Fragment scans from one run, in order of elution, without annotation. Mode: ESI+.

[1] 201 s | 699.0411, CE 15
75.999 286, 129.068 221
183.148 221, 188.025 141
203.012 149, 211.017 152
236.045 163, 244.094 156
265.098 149, 270.114 152
291.717 181, 294.115 163
294.954 149, 315.054 214
339.202 232, 561.994 185
596.277 174, 642.868 181
683.864 185, 687.781 156
696.347 163, 699.032 999

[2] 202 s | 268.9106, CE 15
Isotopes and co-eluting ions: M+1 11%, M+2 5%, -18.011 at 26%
113.982 621, 126.986 675
128.062 837, 132.903 621
142.894 594, 148.026 756
149.907 513, 151.922 513
166.057 486, 168.068 615
169.098 536, 172.862 486
174.902 513, 179.995 918
184.861 513, 210.881 648
212.055 486, 230.879 999
232.896 702, 232.948 513
243.803 540, 264.797 675

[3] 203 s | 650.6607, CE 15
110.071 677, 193.118 491
195.113 356, 213.092 660
231.077 576, 242.150 321
290.107 305, 300.035 610
371.911 322, 383.999 288
400.427 322, 411.072 305
412.022 677, 423.777 288
431.154 339, 484.243 999
553.854 525, 554.306 677
557.669 847, 568.838 305
572.451 406, 583.297 372

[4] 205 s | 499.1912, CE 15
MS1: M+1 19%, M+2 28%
86.032 22, 86.089 19
140.865 16, 162.987 20
222.161 15, 238.940 25
244.778 19, 285.172 16
308.012 17, 322.865 15
333.222 15, 375.982 19
379.377 23, 388.172 19
403.193 16, 438.681 27
443.841 16, 450.993 15
463.215 169, 464.224 17
481.103 23, 499.189 999

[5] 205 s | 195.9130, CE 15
72.938 699, 81.972 966
89.940 733, 90.949 666
112.991 657, 138.956 588
141.072 999, 145.942 466
146.015 833, 169.067 899
173.826 833

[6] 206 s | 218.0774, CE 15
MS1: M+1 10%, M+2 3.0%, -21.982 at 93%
102.927 742, 118.920 992
128.063 799, 132.904 428
138.963 999, 141.011 657
143.076 542, 157.057 771
157.879 856, 157.961 400
176.895 542, 177.036 999
177.049 485, 181.060 542
194.912 742

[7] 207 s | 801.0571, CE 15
126.057 342, 242.147 999
327.682 315, 356.897 315
400.769 565, 425.063 342
429.282 342, 461.729 302
546.262 434, 547.280 868
555.912 342, 620.072 434
641.614 539, 656.095 539
699.997 473, 700.767 421
704.728 368, 736.626 447
740.208 447, 747.226 657
756.669 315, 784.392 565

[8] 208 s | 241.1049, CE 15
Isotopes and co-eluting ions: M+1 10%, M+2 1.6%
69.949 489, 78.885 513
90.943 393, 96.960 656
108.106 704, 108.131 334
137.976 382, 156.892 370
161.917 513, 168.976 346
174.177 942, 175.193 465
177.897 394, 179.157 370
183.128 441, 184.882 919
202.842 322, 209.043 382
214.166 441, 221.875 310
225.014 322, 241.108 999

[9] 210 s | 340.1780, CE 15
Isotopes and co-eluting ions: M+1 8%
123.976 337, 123.994 289
167.055 385, 171.860 999
171.981 180, 181.079 385
189.869 879, 190.850 277
210.871 289, 213.092 409
214.824 180, 233.837 421
239.129 229, 241.140 180
241.831 229, 248.830 205
259.816 481, 292.848 277

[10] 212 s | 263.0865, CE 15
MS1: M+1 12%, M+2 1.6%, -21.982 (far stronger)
121.979 272, 125.905 272
127.888 509, 132.902 203
132.907 375, 133.914 690
134.918 672, 146.927 400
149.906 272, 151.081 418
151.921 999, 152.120 454
156.885 359, 156.893 840
169.932 327, 178.912 327
181.995 381, 184.885 400
194.027 890, 198.020 490
223.873 254

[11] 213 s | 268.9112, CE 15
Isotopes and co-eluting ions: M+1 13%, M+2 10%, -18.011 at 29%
119.014 384, 130.909 359
132.907 612, 136.987 461
145.029 704, 145.943 403
149.029 999, 149.906 397
156.960 410, 178.940 448
180.919 474, 187.007 410
190.934 434, 195.910 359
204.110 525, 214.012 371
219.122 423, 221.168 384
236.867 602, 246.951 435
250.845 435, 266.740 371

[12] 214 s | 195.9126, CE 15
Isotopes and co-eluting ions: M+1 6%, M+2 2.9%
72.937 837, 85.948 729
96.964 405, 112.008 702
114.132 756, 117.960 432
133.114 405, 138.950 459
138.961 951, 138.966 299
176.900 999

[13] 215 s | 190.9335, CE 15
98.036 307, 105.960 519
107.048 365, 109.076 442
112.954 461, 114.970 615
132.906 365, 135.045 999
148.901 307, 150.967 288
156.040 438, 171.833 269
175.918 307, 176.895 288
181.922 573

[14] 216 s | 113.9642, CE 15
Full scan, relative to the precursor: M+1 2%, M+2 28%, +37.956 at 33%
59.964 749, 67.010 709
73.934 999, 77.942 389
92.974 636, 103.877 444
110.948 694

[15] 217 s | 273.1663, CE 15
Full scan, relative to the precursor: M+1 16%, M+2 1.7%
82.029 59, 115.965 67
128.872 194, 132.904 197
139.863 87, 147.969 57
150.896 90, 150.913 104
160.884 77, 168.923 63
173.934 117, 176.915 94
191.883 103, 191.940 57
193.914 94, 196.029 97
197.783 80, 209.873 74
216.864 63, 255.173 107
270.880 80, 273.169 999

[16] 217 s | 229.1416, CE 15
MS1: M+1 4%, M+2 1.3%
72.937 289, 97.934 196
100.948 366, 109.072 211
110.951 197, 132.167 233
132.908 790, 137.873 444
149.904 166, 150.918 999
150.927 278, 151.891 389
163.904 333, 167.920 233
168.921 233, 169.017 377
169.919 166, 170.012 244
175.919 189, 191.938 199
214.120 333, 229.140 444

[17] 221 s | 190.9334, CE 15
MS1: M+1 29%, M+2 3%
77.038 999, 78.033 187
80.920 200, 101.987 209
104.983 450, 105.918 237
107.047 286, 111.883 284
121.007 200, 129.045 562
132.903 512, 133.904 321
134.902 199, 135.044 400
150.912 325, 152.951 400
162.815 250, 163.067 624
163.906 275, 171.049 225
180.196 225, 183.098 262

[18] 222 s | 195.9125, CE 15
55.935 499, 105.956 649
113.964 999, 115.967 597
117.935 380, 118.920 678
120.952 380, 138.962 380
139.007 786, 142.907 976
150.914 407, 154.009 515

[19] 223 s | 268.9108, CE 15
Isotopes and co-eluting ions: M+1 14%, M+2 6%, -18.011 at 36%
132.904 637, 148.924 333
149.906 999, 150.917 420
155.857 232, 156.891 550
160.882 319, 168.926 275
171.934 304, 182.923 304
183.104 275, 187.881 256
188.917 463, 191.924 246
192.911 290, 210.878 333
215.897 333

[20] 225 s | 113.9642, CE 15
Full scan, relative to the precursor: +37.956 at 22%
52.940 999, 56.980 643
57.014 381, 77.104 619
82.941 334, 94.052 810
96.107 357, 102.982 453
110.873 977

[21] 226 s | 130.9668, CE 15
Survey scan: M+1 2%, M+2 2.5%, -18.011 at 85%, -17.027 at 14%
82.880 377, 85.646 999
105.002 545

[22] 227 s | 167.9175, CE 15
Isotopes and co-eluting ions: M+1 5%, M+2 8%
71.931 714, 84.959 655
87.955 999, 134.060 970
153.070 657

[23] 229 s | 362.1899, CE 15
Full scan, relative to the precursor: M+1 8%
64.024 591, 72.077 711
82.941 884, 84.967 515
88.079 500, 118.919 538
120.019 519, 121.022 999
126.039 653, 157.881 730
163.065 557, 179.202 884
197.763 557, 212.907 519
247.144 519, 249.970 749
264.307 768, 272.873 845
275.025 500, 336.279 634
349.934 653, 362.185 538

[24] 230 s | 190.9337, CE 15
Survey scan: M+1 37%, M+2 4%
105.043 259, 106.077 407
110.975 407, 122.121 684
130.913 296, 132.903 796
133.010 426, 135.042 999
136.048 370, 146.070 370

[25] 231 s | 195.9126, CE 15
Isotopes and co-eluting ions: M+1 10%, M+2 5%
72.936 999, 96.962 554
97.969 384, 104.959 576
114.932 424, 115.965 405
124.966 426, 129.069 831
132.905 320, 135.043 426
138.963 533, 139.833 422
156.890 380, 158.006 469
176.901 831

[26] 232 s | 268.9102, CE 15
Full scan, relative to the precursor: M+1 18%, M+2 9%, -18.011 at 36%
77.038 500, 108.957 543
112.923 348, 126.970 413
147.117 326, 148.920 413
155.860 540, 158.099 760
167.872 326, 174.880 348
180.919 304, 192.913 326
195.877 608, 198.934 999
201.867 586, 222.845 326
226.107 803, 226.926 739
227.067 326, 237.043 304
260.130 847

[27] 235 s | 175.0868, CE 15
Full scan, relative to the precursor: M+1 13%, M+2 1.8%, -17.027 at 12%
55.935 514, 113.985 529
116.932 441, 130.061 676
161.096 999, 162.920 441
164.035 411

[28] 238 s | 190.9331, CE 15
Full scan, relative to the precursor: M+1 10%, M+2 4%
92.984 564, 98.955 599
107.049 999, 116.103 428
116.932 771, 131.908 565

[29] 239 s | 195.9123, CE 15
60.987 710, 73.938 864
97.970 762, 102.929 421
113.964 552, 138.963 809
140.899 999, 156.887 394

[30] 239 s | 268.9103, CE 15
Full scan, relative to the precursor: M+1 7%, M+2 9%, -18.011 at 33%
132.905 548, 133.906 253
139.869 370, 140.874 354
166.933 274, 170.875 467
178.892 226, 194.072 999
204.035 306, 210.878 451
219.893 564, 222.074 451
229.124 628, 229.896 435
248.028 419

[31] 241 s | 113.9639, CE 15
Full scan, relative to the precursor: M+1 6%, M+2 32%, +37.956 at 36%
52.127 712, 55.546 645
60.833 667, 62.229 311
62.648 534, 64.437 400
74.431 333, 75.325 754
77.848 333, 80.637 356
83.692 867, 84.175 712
90.047 330, 90.184 999
92.967 840, 94.062 422
105.426 333, 107.246 600

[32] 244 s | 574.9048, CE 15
97.976 819, 113.095 852
116.936 672, 120.082 622
129.103 802, 135.065 852
172.979 999, 189.120 639
235.859 639, 297.130 606
308.844 786, 360.011 606
398.066 655, 404.088 934
407.691 966, 413.424 655
431.022 622, 438.712 720
489.552 999, 508.948 688
518.493 852, 524.869 753

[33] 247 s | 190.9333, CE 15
85.064 390, 111.967 254
118.924 372, 126.970 237
132.901 285, 132.906 214
137.084 338, 149.905 390
150.917 610, 152.062 660
168.925 999

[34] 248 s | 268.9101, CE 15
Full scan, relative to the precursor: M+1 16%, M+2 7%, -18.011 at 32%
51.940 790, 88.096 486
112.987 534, 116.130 602
128.871 488, 132.902 441
138.918 441, 150.913 651
152.904 488, 157.075 395
158.098 906, 161.899 651
164.926 581, 165.039 441
166.934 999, 173.869 488
196.890 883, 198.931 790
199.876 651, 209.939 511
212.946 720, 230.878 697

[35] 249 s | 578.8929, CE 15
74.080 705, 84.082 911
159.088 470, 207.173 401
208.021 509, 209.057 774
210.145 500, 237.069 460
260.930 617, 359.160 470
360.678 999, 368.992 460
377.809 598, 390.876 568
403.943 480, 425.867 500
451.861 598, 474.930 441
504.246 793, 537.273 421
558.884 607, 563.782 519

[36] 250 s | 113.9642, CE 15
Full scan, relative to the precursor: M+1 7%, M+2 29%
68.206 404, 74.932 319
78.534 850, 82.777 999
98.742 936

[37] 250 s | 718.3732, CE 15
84.046 313, 170.063 262
194.079 252, 217.082 383
240.129 373, 251.236 262
331.867 363, 340.912 333
370.172 262, 388.185 272
418.218 434, 443.273 383
457.241 293, 521.742 272
614.966 252, 658.334 454
661.851 999, 686.373 373
690.360 303, 707.871 585
708.132 262, 716.016 696

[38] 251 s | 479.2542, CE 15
113.109 392, 132.079 592
136.075 407, 139.085 624
159.096 464, 199.121 375
222.911 464, 233.128 410
300.163 375, 321.805 571
330.039 999, 332.328 375
333.800 660, 339.097 428
349.731 392, 356.733 464
387.773 820, 408.011 392
413.216 606, 414.242 482
446.266 714, 452.054 482

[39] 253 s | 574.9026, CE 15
83.941 311, 84.079 386
136.076 386, 194.138 386
199.209 369, 201.836 344
218.081 294, 226.210 302
235.106 361, 298.363 999
306.838 285, 341.860 378
361.227 302, 388.293 445
390.755 378, 449.859 336
466.738 378, 482.673 437
484.916 285, 524.260 655
525.341 369, 553.187 294

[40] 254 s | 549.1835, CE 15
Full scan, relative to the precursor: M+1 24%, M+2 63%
192.115 6, 261.092 10
331.174 45, 331.188 7
346.090 5, 399.712 7
421.168 8, 444.747 7
468.806 6, 477.226 38
478.230 22, 480.034 8
510.505 7, 513.198 47
513.206 140, 514.205 30
515.191 11, 515.204 38
516.204 13, 521.242 8
549.183 999

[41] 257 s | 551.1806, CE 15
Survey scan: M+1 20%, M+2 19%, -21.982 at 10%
205.987 6, 209.098 7
220.135 9, 239.124 8
263.048 12, 271.115 7
331.176 9, 332.169 6
338.719 9, 358.978 6
381.128 9, 421.786 6
464.808 8, 477.226 32
478.233 9, 513.207 45
514.206 16, 515.202 86
516.208 14, 516.271 6
534.166 14, 551.182 999

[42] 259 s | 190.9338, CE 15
59.958 551, 70.960 609
77.040 999, 107.053 505
114.965 218, 115.969 436
135.042 287, 156.890 193
176.900 207, 188.860 207

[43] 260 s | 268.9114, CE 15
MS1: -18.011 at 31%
96.950 393, 132.903 645
149.907 291, 150.869 999
155.863 312, 168.928 520
172.073 389, 179.902 333
182.931 666, 189.870 389
210.880 416, 212.879 520
216.802 541, 222.836 500
227.930 583, 230.789 895
244.924 416

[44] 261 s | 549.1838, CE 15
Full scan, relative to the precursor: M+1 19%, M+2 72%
59.078 8, 136.063 8
176.024 10, 274.801 7
327.145 8, 331.174 25
334.813 9, 394.909 8
473.673 11, 477.227 28
477.237 10, 478.236 7
513.207 116, 514.199 11
514.208 42, 514.218 9
515.190 9, 515.203 54
516.202 13, 525.018 12
535.148 16, 549.184 999

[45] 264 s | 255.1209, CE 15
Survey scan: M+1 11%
60.959 464, 68.026 577
73.941 563, 74.042 577
74.939 619, 80.878 520
89.996 422, 106.880 718
127.965 647, 171.853 588
174.865 464, 176.083 478
177.904 450, 189.863 422
206.126 478, 207.880 506
222.143 492, 222.261 591
224.970 774, 236.797 830
241.274 774, 249.063 999

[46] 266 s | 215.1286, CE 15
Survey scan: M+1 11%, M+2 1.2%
96.961 888, 97.068 799
97.965 843, 100.932 456
128.987 333, 133.005 710
133.899 444, 139.073 999
149.847 311, 157.022 644
158.092 333, 175.986 311

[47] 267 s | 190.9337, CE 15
92.049 514, 96.963 617
107.050 617, 110.975 470
126.967 529, 146.061 646
150.055 999, 173.999 529

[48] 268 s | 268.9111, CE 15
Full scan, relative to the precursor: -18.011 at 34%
107.020 72, 119.018 234
132.996 95, 133.032 63
135.013 245, 137.025 89
149.026 82, 153.022 991
154.028 88, 159.011 66
165.023 254, 171.036 97
179.042 78, 183.037 65
189.024 132, 191.038 455
209.049 999, 210.048 67
213.042 101, 227.061 391
228.067 101, 245.075 126

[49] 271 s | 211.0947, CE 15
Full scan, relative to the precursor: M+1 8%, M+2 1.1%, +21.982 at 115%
73.944 298, 85.947 574
96.961 893, 101.947 510
106.954 446, 111.055 340
118.921 744, 122.977 319
123.094 319, 123.891 311
144.960 723, 152.911 999
171.091 510, 172.093 574

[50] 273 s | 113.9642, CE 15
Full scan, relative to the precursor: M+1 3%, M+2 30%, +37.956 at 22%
53.953 360, 71.968 213
81.968 213, 89.039 266
90.072 719, 91.079 253
102.904 999

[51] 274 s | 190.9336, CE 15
107.050 478, 110.976 267
122.970 492, 132.890 267
132.904 999, 134.906 211
135.047 631, 162.057 281

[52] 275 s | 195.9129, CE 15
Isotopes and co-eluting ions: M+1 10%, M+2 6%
56.965 209, 70.940 224
78.041 373, 89.941 716
96.964 239, 100.939 252
120.958 999, 150.913 313

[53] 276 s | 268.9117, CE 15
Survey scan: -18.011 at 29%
113.993 606, 132.902 737
143.039 393, 149.909 491
155.860 554, 156.896 295
166.934 999, 167.934 753
182.912 360, 183.932 655
185.016 508, 186.019 934
187.875 392, 189.866 491
190.880 377, 193.102 524
198.130 360, 198.864 622
209.051 311, 210.883 524
239.058 311, 254.821 344

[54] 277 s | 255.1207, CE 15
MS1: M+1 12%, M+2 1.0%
73.925 483, 132.906 483
134.905 313, 146.175 442
148.929 288, 149.824 380
155.155 329, 155.860 463
180.922 350, 182.844 298
182.938 308, 184.977 298
187.073 339, 193.155 401
206.000 514, 207.169 596
214.764 298, 228.218 319
231.157 298, 242.157 401
249.831 319, 255.118 999

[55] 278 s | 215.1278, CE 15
72.936 818, 100.932 476
111.048 601, 113.964 757
118.921 999, 131.954 636
133.924 848, 134.942 545
134.955 484, 136.930 454
142.071 666, 150.915 535
157.102 424, 158.057 726
176.900 575, 177.881 515

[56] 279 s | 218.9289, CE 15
69.951 267, 96.961 135
115.055 188, 118.921 303
132.907 204, 133.909 140
133.915 999, 136.922 206
136.931 170, 138.017 206
143.073 475, 143.860 206
149.058 188, 151.924 135
158.924 135, 177.050 224
201.087 341

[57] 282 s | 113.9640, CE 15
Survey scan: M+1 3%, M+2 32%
74.939 999, 98.867 629

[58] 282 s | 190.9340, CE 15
104.961 150, 107.051 490
108.051 999, 109.970 190
123.960 270, 132.902 198
134.944 150, 135.042 190

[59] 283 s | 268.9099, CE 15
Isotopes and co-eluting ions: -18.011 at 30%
82.928 419, 82.957 459
113.978 310, 122.955 270
125.965 257, 128.875 810
134.984 297, 141.970 270
150.917 264, 153.019 351
155.862 999, 156.894 486
157.893 283, 159.085 324
198.925 553, 202.854 635
209.873 256, 210.875 283
211.005 283, 214.249 257
215.021 268, 228.890 338

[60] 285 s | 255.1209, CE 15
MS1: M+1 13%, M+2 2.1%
59.936 736, 105.948 561
116.153 456, 118.918 473
122.899 614, 123.020 543
132.903 789, 133.911 824
139.156 946, 140.920 683
151.068 999, 156.185 683
158.925 473, 161.871 491
166.937 526, 178.896 814
198.931 508, 199.928 456
199.934 571, 207.118 456
216.250 701, 251.299 579

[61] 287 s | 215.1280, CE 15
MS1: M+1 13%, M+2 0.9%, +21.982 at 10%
85.945 297, 97.962 217
98.875 290, 101.941 246
118.920 536, 134.009 434
136.930 275, 152.882 999
160.934 449

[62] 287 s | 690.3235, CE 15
70.064 416, 153.102 391
169.014 391, 306.813 999
324.138 500, 337.149 494
369.113 661, 399.689 756
405.128 391, 423.191 448
423.203 391, 445.720 310
446.156 324, 456.755 594
478.223 675, 498.867 310
517.595 472, 534.652 419
583.291 351, 602.119 310
643.284 364, 670.390 405

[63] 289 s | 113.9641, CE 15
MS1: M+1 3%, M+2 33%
87.402 838, 99.241 999
104.970 953

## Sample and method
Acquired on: Waters SYNAPT G2-S
